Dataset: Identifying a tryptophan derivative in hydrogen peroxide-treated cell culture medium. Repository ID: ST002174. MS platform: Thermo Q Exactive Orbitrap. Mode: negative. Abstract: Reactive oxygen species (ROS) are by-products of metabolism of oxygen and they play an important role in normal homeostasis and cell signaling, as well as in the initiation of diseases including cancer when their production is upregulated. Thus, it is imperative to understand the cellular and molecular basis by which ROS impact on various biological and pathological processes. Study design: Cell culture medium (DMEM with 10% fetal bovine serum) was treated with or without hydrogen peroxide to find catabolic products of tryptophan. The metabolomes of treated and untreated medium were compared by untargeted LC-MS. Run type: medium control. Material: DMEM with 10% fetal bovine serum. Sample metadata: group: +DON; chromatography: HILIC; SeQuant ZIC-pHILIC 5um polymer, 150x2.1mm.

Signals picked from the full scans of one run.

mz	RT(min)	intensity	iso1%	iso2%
188.9865	24.64	3.1e5	-	-
661.8349	24.64	2.8e5	-	-
96.9872	24.68	2.5e6	-	-
164.9634	24.68	8.3e5	-	-
767.4159	24.68	3.6e5	-	-
474.3617	24.68	3.1e5	-	-
580.3135	24.68	2.9e5	-	-
188.9386	24.71	3.7e7	-	-
802.7454	24.71	4.4e5	-	-
185.9706	24.71	2.7e5	-	-
122.9665	24.75	2.1e7	-	-
145.9826	24.75	1.1e6	-	-
101.9878	24.75	4.2e5	-	-
140.9771	24.78	4.7e6	-	-
100.9659	24.78	4.7e5	-	-
167.9598	24.78	4.0e5	-	-
442.8658	24.78	3.1e5	-	-
188.8915	24.78	3.0e5	-	-
90.9703	24.98	2.9e5	-	-
156.9422	25.08	3.5e5	-	-
204.9127	25.38	6.1e5	2	7
182.9306	25.48	1.0e6	2	7
138.9405	25.50	9.2e5	-	-
320.8436	25.60	2.8e5	-	-
220.8868	25.64	1.9e6	-	-
162.9466	25.64	5.3e5	-	-
172.9163	25.66	3.6e5	-	-
116.9584	25.69	1.4e7	1	7
236.8609	25.69	5.1e6	2	20
139.9745	25.69	4.0e6	3	7
198.9046	25.69	3.9e6	2	13
95.9845	25.69	3.2e6	-	-
72.9686	25.69	1.8e6	-	-
154.9145	25.69	1.5e6	1	15
260.9056	25.69	5.6e5	4	14
298.8616	25.69	5.1e5	4	18
276.8536	25.69	4.5e5	2	20
160.9484	25.71	7.4e6	2	-
336.8177	25.71	7.9e5	3	27
292.8277	25.71	5.4e5	-	-
